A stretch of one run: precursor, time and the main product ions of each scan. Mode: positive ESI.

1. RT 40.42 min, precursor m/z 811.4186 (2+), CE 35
mass/charge:
1222.513,1221.565,1165.574,1164.538,1065.513,801.724,793.409,788.130,737.567,736.601,727.690,722.671,681.036,680.086,666.515,665.800
relative abundance:
45,58,98,158,67,45,95,201,189,999,44,134,101,464,81,75

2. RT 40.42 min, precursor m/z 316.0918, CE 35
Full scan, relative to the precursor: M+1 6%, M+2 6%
mass/charge:
309.120,300.256,298.048,297.035,295.849,292.818,290.053,288.301,279.147,274.938,274.316,273.165,272.299,270.010,265.018,264.042,260.956,259.226,249.967,233.085,227.045,216.260,200.971,197.946,172.928,160.905,151.062,123.009
relative abundance:
81,165,524,185,169,178,65,311,240,170,158,215,208,51,64,223,999,90,250,111,63,88,74,59,55,63,63,45

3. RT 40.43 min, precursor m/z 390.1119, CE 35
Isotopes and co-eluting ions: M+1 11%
mass/charge:
387.085,375.004,373.205,372.191,370.874,367.986,362.426,361.254,354.153,353.434,349.139,346.224,344.265,341.412,334.799,322.140,308.020,304.299,290.296,284.347,279.044,261.775,223.112,206.092,192.200,165.118,164.168,153.017
relative abundance:
98,293,152,574,137,205,92,146,89,96,149,216,203,49,98,50,999,77,55,268,59,95,58,85,94,141,280,74

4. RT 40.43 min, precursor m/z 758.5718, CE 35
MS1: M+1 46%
mass/charge:
741.387,740.000,653.152,645.764,601.945,545.454,518.113,517.070,515.990,503.127,502.135,497.784,496.364,478.570,443.993,443.090,441.978,428.981,428.064,427.136,413.004,411.335,386.136
relative abundance:
56,558,81,104,68,104,999,216,627,43,328,59,161,255,386,242,286,235,60,59,53,95,44

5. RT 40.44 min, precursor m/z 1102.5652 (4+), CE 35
mass/charge:
1376.669,1084.698,1074.434,1044.492,971.462,893.406,892.570,860.486,834.538,666.301,665.307,648.299,647.236,608.451,607.392,599.403,504.193,487.443,486.309,485.352,372.280,339.347
relative abundance:
42,403,45,335,96,88,87,60,48,999,714,243,142,77,79,51,45,71,178,186,48,42

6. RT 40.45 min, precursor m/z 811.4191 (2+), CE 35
mass/charge:
1221.563,1165.589,1164.535,1066.537,1065.504,801.638,794.125,793.217,788.605,787.822,737.543,736.594,727.739,722.627,681.004,680.102,666.057
relative abundance:
63,90,159,43,71,43,48,70,85,97,139,999,45,124,109,478,101

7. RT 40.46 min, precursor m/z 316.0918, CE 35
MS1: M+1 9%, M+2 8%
mass/charge:
301.301,300.085,298.032,297.071,293.115,289.019,288.241,287.257,285.845,280.996,280.229,279.148,274.294,273.037,265.063,262.301,261.078,255.077,243.747,242.193,241.183,211.225,203.922,199.219,148.190
relative abundance:
144,194,573,221,201,82,230,263,111,47,41,182,127,410,139,116,999,113,225,73,90,50,60,88,41

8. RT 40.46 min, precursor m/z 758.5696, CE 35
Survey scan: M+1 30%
mass/charge:
740.037,737.773,646.234,617.229,586.198,575.612,518.138,517.179,515.991,502.513,496.392,443.944,443.027,442.150,429.231,427.130,396.942,281.146
relative abundance:
361,72,52,49,54,74,999,259,534,229,210,211,77,160,91,120,48,69

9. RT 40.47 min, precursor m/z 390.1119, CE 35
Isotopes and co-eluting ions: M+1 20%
mass/charge:
382.358,381.180,380.192,376.052,375.100,372.176,371.258,360.273,349.848,346.920,344.123,342.145,339.735,321.735,307.944,287.319,251.258,245.967,245.107,235.919,230.951,191.221,179.184,178.165,165.046,164.161,136.925,135.057
relative abundance:
178,150,341,105,502,546,194,101,76,127,239,84,127,400,999,91,83,76,170,128,89,107,100,184,298,303,119,84

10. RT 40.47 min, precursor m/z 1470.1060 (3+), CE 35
mass/charge:
1452.892
relative abundance:
999

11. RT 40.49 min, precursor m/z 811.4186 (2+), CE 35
mass/charge:
1221.534,1165.535,1164.528,1065.502,994.471,801.842,793.226,788.588,787.792,737.531,736.565,727.803,723.051,722.357,680.503,679.809,666.094
relative abundance:
64,95,194,69,41,56,82,105,110,203,999,44,64,85,296,309,111

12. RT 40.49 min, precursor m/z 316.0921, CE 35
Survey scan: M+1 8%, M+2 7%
mass/charge:
314.098,307.241,303.842,302.742,301.037,298.322,288.976,288.195,286.019,278.863,274.156,273.128,265.006,261.056,260.299,249.966,242.165,232.077,217.086,208.203,207.237,193.134,190.171,178.122,161.991,151.108,144.152,130.064
relative abundance:
155,161,449,88,247,239,126,231,406,595,386,734,157,999,74,109,93,75,127,191,70,257,152,197,284,150,152,236

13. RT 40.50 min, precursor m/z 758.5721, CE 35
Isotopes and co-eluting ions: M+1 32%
mass/charge:
740.186,738.441,730.261,709.997,686.958,545.022,518.108,516.986,515.976,502.943,502.233,500.742,497.922,496.393,478.485,459.930,443.983,443.009,442.032,429.184,428.110,426.952,395.073,371.228
relative abundance:
378,58,44,49,45,41,999,364,488,80,128,44,54,71,57,49,347,122,265,152,115,192,47,56

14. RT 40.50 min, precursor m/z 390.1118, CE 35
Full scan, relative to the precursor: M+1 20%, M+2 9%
mass/charge:
380.815,377.448,375.968,375.080,372.371,367.048,363.693,360.268,351.983,349.120,347.065,346.241,344.223,341.204,334.876,334.138,333.297,321.296,319.216,307.993,301.040,284.289,279.144,263.225,252.252,206.222,179.931,161.115
relative abundance:
208,45,164,348,342,51,74,70,51,59,70,73,58,55,84,101,126,50,60,999,54,309,83,98,64,51,89,67

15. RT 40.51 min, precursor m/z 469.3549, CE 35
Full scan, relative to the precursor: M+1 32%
mass/charge:
465.467,460.521,455.078,454.132,452.836,451.092,445.921,441.358,438.250,437.123,428.154,427.216,425.925,425.020,424.378,415.292,380.823,374.864,372.184,355.143,283.771,264.240,217.268,216.021
relative abundance:
46,51,67,477,999,248,45,109,162,120,257,61,249,278,43,42,46,44,46,185,68,48,43,85

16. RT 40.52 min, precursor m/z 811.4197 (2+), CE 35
mass/charge:
1221.570,1165.532,1164.475,1065.515,801.695,793.562,788.100,737.530,736.616,727.896,722.617,681.022,680.050,666.530,665.799
relative abundance:
56,110,147,82,50,69,170,132,999,68,113,92,463,86,73

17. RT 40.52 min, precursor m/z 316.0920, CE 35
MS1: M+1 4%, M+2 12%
mass/charge:
306.876,305.096,302.012,301.291,297.776,294.179,288.295,284.195,278.937,273.293,272.044,270.171,262.990,261.120,259.972,250.129,233.793,231.998,229.245,212.917,201.184,199.223,187.122,185.230,181.080,152.053,148.093,111.128
relative abundance:
322,95,66,48,511,280,144,82,53,210,53,126,52,999,82,534,103,108,103,102,61,364,53,49,199,63,95,48

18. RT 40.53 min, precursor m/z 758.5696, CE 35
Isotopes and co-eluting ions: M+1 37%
mass/charge:
740.121,713.044,592.178,586.433,544.297,518.010,517.020,516.010,503.225,502.391,500.960,496.382,478.294,443.986,443.092,441.936,429.059,426.931,425.778,413.073,410.955
relative abundance:
499,52,61,83,45,999,310,414,148,213,61,49,50,475,389,222,232,106,53,45,53

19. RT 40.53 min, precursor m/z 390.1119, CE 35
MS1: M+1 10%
mass/charge:
381.165,376.037,374.770,373.244,372.356,371.659,362.056,361.252,360.317,354.197,347.062,346.162,343.793,334.941,334.156,330.739,322.247,313.221,308.100,282.051,280.740,231.117,191.138,179.163,178.033,163.880,151.200,148.182
relative abundance:
73,178,145,158,398,329,146,108,122,75,118,137,133,128,135,85,327,107,999,104,83,107,138,109,90,221,155,79

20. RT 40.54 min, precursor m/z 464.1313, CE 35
mass/charge:
448.905,446.323,445.489,441.397,440.540,437.323,428.170,425.850,420.420,419.368,418.464,398.481,383.384,382.744,381.239,379.135,373.376,366.176,333.307,268.086,235.042,227.044,225.171,209.088,206.972,195.141,194.101,192.951
relative abundance:
412,803,998,125,136,103,134,132,120,117,194,142,128,281,219,140,98,120,205,150,111,104,126,525,100,999,234,186

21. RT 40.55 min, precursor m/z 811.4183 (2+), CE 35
mass/charge:
1221.557,1165.531,1164.509,1066.460,1065.433,801.840,793.609,792.851,789.039,788.143,737.532,736.609,722.698,680.946,680.069,666.637,665.792
relative abundance:
66,93,145,45,61,57,71,42,49,181,149,999,116,110,378,84,58

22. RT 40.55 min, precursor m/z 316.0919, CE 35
mass/charge:
308.936,307.136,300.914,299.058,298.128,295.111,291.135,288.132,284.252,275.238,274.224,273.268,272.144,271.209,270.118,265.006,261.024,243.085,223.100,221.123,218.135,217.259,208.132,192.964,189.191,186.169,150.021,146.852
relative abundance:
269,245,272,168,85,440,205,735,145,128,200,388,536,96,229,137,999,553,139,154,100,98,266,278,153,95,186,165

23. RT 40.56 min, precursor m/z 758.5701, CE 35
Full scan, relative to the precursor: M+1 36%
mass/charge:
742.299,740.113,688.261,658.526,564.309,518.024,516.975,516.047,503.153,502.457,478.448,444.098,443.122,441.948,429.055,427.063,413.048,367.774
relative abundance:
50,318,49,45,41,999,355,368,91,148,113,177,124,336,127,99,40,50

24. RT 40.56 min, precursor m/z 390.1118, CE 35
mass/charge:
376.134,375.057,372.278,371.245,367.429,362.325,354.262,352.374,349.421,346.139,341.026,335.117,334.183,321.842,319.363,308.011,299.193,291.287,285.806,251.062,235.970,222.834,209.255,181.065,178.160,164.953,164.013,151.058
relative abundance:
222,241,510,231,402,197,277,214,179,337,97,121,178,98,105,999,81,180,85,260,104,96,152,81,129,110,240,333

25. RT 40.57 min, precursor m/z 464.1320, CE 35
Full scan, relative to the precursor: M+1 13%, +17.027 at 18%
mass/charge:
455.249,448.921,446.437,441.269,436.402,431.811,428.105,422.350,418.198,411.315,405.193,392.034,389.463,383.312,382.373,377.815,372.211,371.250,345.040,211.185,210.153,209.133,208.109,206.863,196.018,195.085,193.962,193.041
relative abundance:
523,207,564,387,224,455,173,272,310,211,166,168,323,342,482,413,369,217,446,292,184,358,201,197,271,999,269,249

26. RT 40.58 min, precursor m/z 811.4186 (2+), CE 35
mass/charge:
1222.596,1221.572,1166.590,1165.555,1164.534,1065.460,994.427,801.720,793.205,789.039,788.126,737.557,736.584,728.140,722.557,680.524,679.840,666.102
relative abundance:
47,64,44,106,159,59,42,41,72,61,153,178,999,60,96,255,200,81

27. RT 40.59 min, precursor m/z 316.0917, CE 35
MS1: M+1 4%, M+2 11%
mass/charge:
308.109,302.250,301.131,299.348,298.149,294.807,289.011,288.267,287.231,278.906,274.864,274.083,273.121,271.732,270.000,261.013,255.001,250.185,238.259,231.227,223.974,218.227,217.042,213.017,193.192,177.111,174.127,159.120
relative abundance:
730,217,126,178,537,127,326,430,139,282,242,147,901,162,128,999,171,137,131,124,194,188,180,308,173,165,214,157

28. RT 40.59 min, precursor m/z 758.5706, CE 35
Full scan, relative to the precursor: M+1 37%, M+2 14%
mass/charge:
740.165,704.383,664.035,646.092,597.263,560.047,553.560,518.090,517.134,516.044,512.490,502.773,501.975,500.951,496.456,478.338,443.928,443.015,442.038,429.029,427.039
relative abundance:
436,43,48,119,42,46,51,999,408,650,42,119,103,65,174,80,287,188,295,119,59

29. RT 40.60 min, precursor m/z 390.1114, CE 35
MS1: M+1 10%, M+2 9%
mass/charge:
381.343,374.998,372.204,371.305,368.713,363.839,362.277,361.305,354.371,352.405,349.253,343.258,341.227,334.024,331.344,330.084,322.014,317.371,308.022,306.383,300.254,277.719,272.865,190.997,165.098,164.047,151.164,133.042
relative abundance:
355,196,458,372,134,71,61,290,76,68,168,145,66,92,88,72,367,74,999,78,87,75,71,279,70,152,376,119

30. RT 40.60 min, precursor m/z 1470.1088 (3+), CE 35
mass/charge:
1451.872,1426.211,1296.569,1269.567,1267.486,1034.872,826.108
relative abundance:
895,899,999,890,231,474,971

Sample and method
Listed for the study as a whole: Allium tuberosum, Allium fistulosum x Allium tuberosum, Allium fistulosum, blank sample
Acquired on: LTQ-FT (Thermo Fisher Scientific)
Run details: cultivar: Kinumidori; organism: Allium tuberosum; tissue: leaf
Study: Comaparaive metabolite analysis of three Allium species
